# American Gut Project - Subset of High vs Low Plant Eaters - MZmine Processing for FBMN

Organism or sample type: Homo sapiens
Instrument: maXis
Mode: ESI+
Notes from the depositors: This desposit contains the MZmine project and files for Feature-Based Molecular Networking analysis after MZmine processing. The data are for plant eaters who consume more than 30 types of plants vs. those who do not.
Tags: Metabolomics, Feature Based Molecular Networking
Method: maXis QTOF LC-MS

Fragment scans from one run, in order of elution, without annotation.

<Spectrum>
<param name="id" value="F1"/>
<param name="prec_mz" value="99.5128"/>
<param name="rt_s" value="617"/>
<mass_to_charge>87.0047 88.0047 89.0025 90.9495 92.9482 96.0100 97.0105 98.0081</mass_to_charge>
<intensity>97 22 3 4 2 100 89 8</intensity>
</Spectrum>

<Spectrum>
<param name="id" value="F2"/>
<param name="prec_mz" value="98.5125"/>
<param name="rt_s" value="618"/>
<mass_to_charge>74.9398 78.0008 86.0075 87.0055 87.0508 95.0128 95.9855 96.0091 97.0095</mass_to_charge>
<intensity>13 15 17 61 5 52 14 88 100</intensity>
</Spectrum>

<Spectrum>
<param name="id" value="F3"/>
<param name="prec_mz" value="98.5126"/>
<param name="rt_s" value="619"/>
<mass_to_charge>77.9978 86.0061 87.0050 88.0030 88.9678 90.0801 90.9488 92.9470 94.9406 95.0121 95.0310 96.0089 96.0581 97.0099</mass_to_charge>
<intensity>3 13 100 8 3 5 5 3 3 14 8 83 4 20</intensity>
</Spectrum>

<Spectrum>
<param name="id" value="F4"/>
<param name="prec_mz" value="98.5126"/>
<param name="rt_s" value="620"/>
<mass_to_charge>77.9967 86.0089 87.0044 87.0727 88.0055 90.9527 95.0129 95.0336 95.9341 95.9890 96.0094 96.0517 96.1258 97.0095</mass_to_charge>
<intensity>10 9 100 8 10 9 28 5 2 5 90 3 7 17</intensity>
</Spectrum>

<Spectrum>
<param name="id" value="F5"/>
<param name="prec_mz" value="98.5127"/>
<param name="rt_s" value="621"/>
<mass_to_charge>77.9995 79.0172 86.0091 87.0052 90.9462 95.0119 95.9250 96.0098 97.0093</mass_to_charge>
<intensity>7 4 9 85 5 18 4 100 20</intensity>
</Spectrum>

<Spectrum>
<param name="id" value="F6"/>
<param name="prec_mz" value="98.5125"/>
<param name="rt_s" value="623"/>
<mass_to_charge>74.9533 78.0024 86.0072 87.0047 88.9509 90.9481 95.0098 96.0099 97.0100</mass_to_charge>
<intensity>3 3 8 58 2 13 8 100 4</intensity>
</Spectrum>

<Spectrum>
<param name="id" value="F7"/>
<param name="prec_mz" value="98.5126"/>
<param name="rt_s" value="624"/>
<mass_to_charge>78.0020 85.0232 86.0073 86.1154 87.0050 88.9505 90.9502 95.0126 95.9549 96.0091 96.0588</mass_to_charge>
<intensity>4 5 8 5 100 5 3 11 5 100 4</intensity>
</Spectrum>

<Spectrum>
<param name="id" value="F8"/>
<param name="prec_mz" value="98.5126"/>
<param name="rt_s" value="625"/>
<mass_to_charge>74.9557 77.0036 77.9997 86.0077 87.0046 87.0333 90.9481 93.9386 95.0135 95.9452 95.9737 96.0107 97.0092</mass_to_charge>
<intensity>2 7 10 6 100 3 3 4 17 4 4 100 4</intensity>
</Spectrum>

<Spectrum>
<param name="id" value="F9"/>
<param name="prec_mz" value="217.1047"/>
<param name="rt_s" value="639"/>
<mass_to_charge>81.0321 88.0087 100.9908 105.9403 113.9729 117.9707 135.9683 137.0105 141.9686 146.9653 152.9310 165.9723 174.9516 175.9748 177.9815 193.1055 199.8682 203.9125 205.9343 205.9727 211.2039 217.1033</mass_to_charge>
<intensity>6 8 5 7 5 4 5 6 7 11 5 6 11 14 4 7 6 7 5 8 6 100</intensity>
</Spectrum>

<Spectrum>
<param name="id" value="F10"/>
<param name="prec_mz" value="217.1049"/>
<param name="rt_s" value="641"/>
<mass_to_charge>90.9677 99.9476 108.9118 133.9122 135.9424 136.9540 151.9353 153.9566 154.9884 159.9685 173.9577 174.0190 174.9896 175.9326 195.9458 199.8729 201.9091 203.9305 215.0888 217.1024</mass_to_charge>
<intensity>14 11 13 14 6 11 11 27 27 29 10 20 10 4 13 8 9 34 14 100</intensity>
</Spectrum>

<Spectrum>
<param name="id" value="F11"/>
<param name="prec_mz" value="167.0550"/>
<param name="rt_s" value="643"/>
<mass_to_charge>84.9589 102.9722 120.9775 125.9143 125.9855 126.9773 127.9744 131.0656 138.9912 142.9658 143.9955 162.0120 167.0561</mass_to_charge>
<intensity>100 11 7 8 9 9 6 4 6 6 37 18 6</intensity>
</Spectrum>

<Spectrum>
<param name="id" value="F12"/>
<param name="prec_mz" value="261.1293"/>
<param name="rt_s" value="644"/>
<mass_to_charge>126.9901 135.1136 150.9784 168.9222 181.0131 203.9237 206.8543 233.0677 259.1107 261.1264</mass_to_charge>
<intensity>9 8 12 10 13 16 12 15 12 100</intensity>
</Spectrum>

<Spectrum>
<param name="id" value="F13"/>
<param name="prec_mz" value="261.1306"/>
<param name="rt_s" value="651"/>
<mass_to_charge>167.0655 169.9476 188.9497 192.1257 219.0484 219.9485 222.9281 232.9169 253.8457 254.9557 261.1314</mass_to_charge>
<intensity>12 11 11 10 11 13 11 11 13 7 100</intensity>
</Spectrum>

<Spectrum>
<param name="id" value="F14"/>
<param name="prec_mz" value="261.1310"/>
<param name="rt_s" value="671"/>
<mass_to_charge>84.9611 105.0322 133.9736 156.9968 157.9649 167.9603 169.9940 175.9653 189.8650 192.0089 203.0762 216.9337 219.0046 219.9304 226.8920 227.8915 243.9328 244.1673 254.8875 261.1295</mass_to_charge>
<intensity>7 12 9 12 10 9 9 9 9 10 7 11 12 9 7 7 10 17 7 100</intensity>
</Spectrum>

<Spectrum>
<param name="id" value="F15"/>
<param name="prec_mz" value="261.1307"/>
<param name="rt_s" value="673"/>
<mass_to_charge>110.0736 142.0042 174.9777 189.9862 190.9573 194.9212 205.0265 206.9841 218.9551 241.9151 253.8794 259.1136 261.1322</mass_to_charge>
<intensity>11 5 14 8 10 17 13 11 6 9 11 25 100</intensity>
</Spectrum>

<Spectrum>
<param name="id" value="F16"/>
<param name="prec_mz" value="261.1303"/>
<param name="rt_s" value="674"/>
<mass_to_charge>105.0371 124.0905 194.9051 206.0568 213.9963 230.8902 241.1704 261.1292</mass_to_charge>
<intensity>14 10 9 6 11 15 7 100</intensity>
</Spectrum>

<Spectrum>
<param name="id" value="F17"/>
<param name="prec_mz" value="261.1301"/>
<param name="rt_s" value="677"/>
<mass_to_charge>120.0793 121.0388 130.0841 166.9827 173.0380 192.9881 198.1859 202.9967 206.1340 236.8758 249.8363 259.1145 261.1333</mass_to_charge>
<intensity>6 6 5 9 3 5 10 4 6 5 7 20 100</intensity>
</Spectrum>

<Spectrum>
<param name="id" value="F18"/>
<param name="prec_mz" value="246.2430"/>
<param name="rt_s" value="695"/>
<mass_to_charge>106.0890 124.0864 135.1268 142.1222 162.1027 180.9594 227.9606 246.2411</mass_to_charge>
<intensity>11 10 8 6 7 5 5 100</intensity>
</Spectrum>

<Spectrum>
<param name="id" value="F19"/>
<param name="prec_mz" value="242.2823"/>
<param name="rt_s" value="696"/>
<mass_to_charge>170.0819 242.2844</mass_to_charge>
<intensity>10 100</intensity>
</Spectrum>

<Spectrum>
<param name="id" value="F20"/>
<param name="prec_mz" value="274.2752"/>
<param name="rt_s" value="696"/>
<mass_to_charge>100.0758 206.9367 207.0763 256.2442</mass_to_charge>
<intensity>81 100 65 51</intensity>
</Spectrum>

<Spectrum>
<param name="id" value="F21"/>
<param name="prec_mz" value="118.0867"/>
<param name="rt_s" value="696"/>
<mass_to_charge>90.9486 118.0854</mass_to_charge>
<intensity>10 100</intensity>
</Spectrum>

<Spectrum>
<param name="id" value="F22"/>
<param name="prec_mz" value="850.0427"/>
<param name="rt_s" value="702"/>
<mass_to_charge>83.0479 101.0606 123.0833 175.9930 246.9158 250.9087 260.1071 291.2213 297.2442 322.9655 377.2411 457.0157 500.9926 525.7720 563.9629 608.0510 655.9717 675.9804 808.0016 809.0112 847.5265 850.0392</mass_to_charge>
<intensity>5 5 9 5 5 5 6 5 5 4 5 4 6 5 7 5 5 15 100 12 6 16</intensity>
</Spectrum>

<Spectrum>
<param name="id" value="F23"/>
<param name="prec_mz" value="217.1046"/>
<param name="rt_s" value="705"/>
<mass_to_charge>87.0447 139.0374 155.1263 173.1035 203.1375 217.1060</mass_to_charge>
<intensity>8 6 5 4 9 100</intensity>
</Spectrum>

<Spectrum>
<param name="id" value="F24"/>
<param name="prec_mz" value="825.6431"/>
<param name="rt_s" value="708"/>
<mass_to_charge>83.0843 149.1293 173.1326 183.1218 184.0663 193.1004 247.9293 269.1474 283.2643 284.2712 297.2538 311.2925 313.2857 442.2927 545.3644 554.8718 659.3372 692.1956 821.7120 822.0250 822.6719 825.6436</mass_to_charge>
<intensity>1 2 1 2 1 1 1 1 13 4 1 1 1 2 1 2 2 1 4 1 2 100</intensity>
</Spectrum>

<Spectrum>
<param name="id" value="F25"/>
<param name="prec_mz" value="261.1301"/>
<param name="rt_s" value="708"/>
<mass_to_charge>133.1010 198.1169 215.0729 228.1128 245.2262 247.8104 259.1084 261.1291</mass_to_charge>
<intensity>8 10 17 12 13 4 10 100</intensity>
</Spectrum>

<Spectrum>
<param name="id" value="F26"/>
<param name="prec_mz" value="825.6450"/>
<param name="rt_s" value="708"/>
<mass_to_charge>109.1009 117.0864 187.1449 201.1310 252.1470 256.2350 283.2599 284.2668 285.2721 352.7187 443.8379 476.4472 522.2944 525.8907 569.4054 789.9779 808.6974 821.5945 821.6967 822.0018 823.6513 825.6407</mass_to_charge>
<intensity>1 1 1 1 1 1 9 8 2 1 1 1 1 1 3 1 1 1 5 1 2 100</intensity>
</Spectrum>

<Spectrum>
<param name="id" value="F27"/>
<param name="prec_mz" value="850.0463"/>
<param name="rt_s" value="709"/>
<mass_to_charge>91.0485 123.1148 154.0261 164.9616 167.9342 175.9861 183.1182 218.9920 225.9289 243.9447 245.9374 246.9169 266.9296 309.2730 311.2968 357.9462 393.3429 655.9647 675.9929 731.4802 808.0057 809.0131</mass_to_charge>
<intensity>8 9 8 8 10 8 10 8 15 17 43 11 11 14 9 13 9 10 14 9 100 13</intensity>
</Spectrum>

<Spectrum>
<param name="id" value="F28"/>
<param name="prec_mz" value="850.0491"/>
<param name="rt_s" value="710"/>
<mass_to_charge>107.0884 134.9895 180.9770 183.9613 212.9139 228.9169 243.9500 245.9429 247.9342 283.2638 313.9478 319.9437 319.9707 359.9502 381.0622 418.2511 563.9143 655.9703 675.9014 675.9846 807.9995 808.9959</mass_to_charge>
<intensity>6 5 6 5 6 5 5 6 12 6 5 9 5 6 5 5 6 7 5 9 100 9</intensity>
</Spectrum>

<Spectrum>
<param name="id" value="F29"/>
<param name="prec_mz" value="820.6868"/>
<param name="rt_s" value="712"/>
<mass_to_charge>95.0744 166.0533 184.0744 185.0779 255.2336 256.2342 283.2633 284.2688 285.2615 311.2935 569.3947 820.6835</mass_to_charge>
<intensity>2 2 5 2 9 2 100 13 2 10 2 22</intensity>
</Spectrum>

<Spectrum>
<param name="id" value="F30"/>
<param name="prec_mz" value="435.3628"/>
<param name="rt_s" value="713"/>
<mass_to_charge>85.0985 98.9837 100.9061 116.9938 117.0503 119.0834 125.1038 133.9460 137.1053 154.0604 157.0889 171.1051 172.1131 173.1177 174.1291 189.1567 237.1841 350.7564 364.3622 369.8219 406.3435 415.2621</mass_to_charge>
<intensity>5 100 3 17 4 4 7 3 4 4 4 7 32 5 3 5 4 3 3 4 4 6</intensity>
</Spectrum>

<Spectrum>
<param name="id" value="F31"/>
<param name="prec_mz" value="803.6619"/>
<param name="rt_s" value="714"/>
<mass_to_charge>255.2316 264.2689 283.2638 284.2673 285.2663 311.2921</mass_to_charge>
<intensity>11 7 100 15 3 8</intensity>
</Spectrum>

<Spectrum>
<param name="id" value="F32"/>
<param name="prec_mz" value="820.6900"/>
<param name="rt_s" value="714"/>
<mass_to_charge>255.2297 259.9497 283.2634 284.2661 285.2714 311.2952 312.2983 820.6853</mass_to_charge>
<intensity>12 2 100 18 5 7 4 21</intensity>
</Spectrum>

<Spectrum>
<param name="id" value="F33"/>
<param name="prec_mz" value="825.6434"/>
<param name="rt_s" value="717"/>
<mass_to_charge>255.2258 283.2637 284.2669 285.2659 569.4022 821.6938 822.6282 822.7021 823.5453 823.6908 825.6432</mass_to_charge>
<intensity>1 11 8 1 1 3 1 2 1 1 100</intensity>
</Spectrum>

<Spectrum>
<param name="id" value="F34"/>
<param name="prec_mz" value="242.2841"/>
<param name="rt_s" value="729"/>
<mass_to_charge>85.1029 97.0631 123.1073 147.1165 155.0821 172.1118 204.8991 242.2822</mass_to_charge>
<intensity>7 6 4 4 7 10 7 100</intensity>
</Spectrum>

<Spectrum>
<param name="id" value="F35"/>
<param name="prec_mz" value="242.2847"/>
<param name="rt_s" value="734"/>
<mass_to_charge>85.1033 197.0910 242.2823</mass_to_charge>
<intensity>17 5 100</intensity>
</Spectrum>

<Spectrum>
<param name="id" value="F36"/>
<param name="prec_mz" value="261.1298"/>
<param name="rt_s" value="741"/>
<mass_to_charge>88.0396 99.1174 140.8680 149.0964 201.1346 207.1376 261.1278</mass_to_charge>
<intensity>9 7 8 9 8 8 100</intensity>
</Spectrum>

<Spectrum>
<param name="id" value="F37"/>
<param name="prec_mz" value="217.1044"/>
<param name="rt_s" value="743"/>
<mass_to_charge>131.9842 187.9214 198.1910 217.1037</mass_to_charge>
<intensity>12 7 12 100</intensity>
</Spectrum>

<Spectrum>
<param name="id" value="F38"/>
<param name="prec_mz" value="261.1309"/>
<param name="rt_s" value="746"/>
<mass_to_charge>98.0949 124.1005 206.8982 232.1136 245.0990 259.1169 259.2821 261.1322</mass_to_charge>
<intensity>5 18 13 4 12 17 13 100</intensity>
</Spectrum>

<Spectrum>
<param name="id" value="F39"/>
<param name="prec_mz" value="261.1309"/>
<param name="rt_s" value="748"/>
<mass_to_charge>187.0555 189.0672 235.1189 236.8807 242.8819 259.1203 261.1292</mass_to_charge>
<intensity>10 7 4 7 10 8 100</intensity>
</Spectrum>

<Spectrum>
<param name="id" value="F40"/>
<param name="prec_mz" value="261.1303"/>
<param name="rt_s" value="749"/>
<mass_to_charge>120.9642 192.1136 232.2511 245.0414 249.9230 259.1065 261.1307</mass_to_charge>
<intensity>5 6 5 7 10 4 100</intensity>
</Spectrum>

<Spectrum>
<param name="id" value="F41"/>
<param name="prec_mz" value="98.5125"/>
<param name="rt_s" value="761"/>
<mass_to_charge>74.9526 78.0007 87.0053 88.0033 95.0121 96.0105 96.0510 96.0682</mass_to_charge>
<intensity>6 8 54 8 7 100 4 2</intensity>
</Spectrum>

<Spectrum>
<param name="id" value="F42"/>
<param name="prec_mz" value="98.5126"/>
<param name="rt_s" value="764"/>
<mass_to_charge>78.0012 86.0080 87.0057 88.0047 91.9452 95.0128 96.0095 97.0086</mass_to_charge>
<intensity>10 10 74 19 7 14 57 100</intensity>
</Spectrum>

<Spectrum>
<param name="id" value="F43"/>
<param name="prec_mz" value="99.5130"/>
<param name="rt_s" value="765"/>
<mass_to_charge>77.9970 78.9976 84.9475 87.0052 88.0050 90.9444 96.0105 97.0097 98.0089</mass_to_charge>
<intensity>11 11 5 97 66 5 78 100 20</intensity>
</Spectrum>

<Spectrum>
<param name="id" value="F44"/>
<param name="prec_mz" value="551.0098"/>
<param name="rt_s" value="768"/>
<mass_to_charge>95.0111 115.9623 117.9615 133.9707 212.9170 246.9169 247.9286 259.0034 319.9285 321.9315 425.9731 471.9811 480.9903 481.4985 482.4872 483.4908 526.9934 527.4666 527.9906 528.4937 537.0010 537.9983</mass_to_charge>
<intensity>50 80 40 100 34 19 71 20 27 33 21 39 38 23 19 21 25 20 47 22 92 35</intensity>
</Spectrum>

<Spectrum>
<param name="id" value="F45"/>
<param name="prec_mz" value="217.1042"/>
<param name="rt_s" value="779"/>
<mass_to_charge>92.9011 99.9901 108.0815 110.9121 124.9683 132.9824 133.9250 133.9614 152.9449 154.9840 175.9769 193.0020 193.9170 194.9792 194.9952 206.0337 209.9532 210.9131 211.0073 211.9519 217.1046</mass_to_charge>
<intensity>11 10 11 7 11 7 14 8 11 3 7 8 10 8 14 7 7 10 10 8 100</intensity>
</Spectrum>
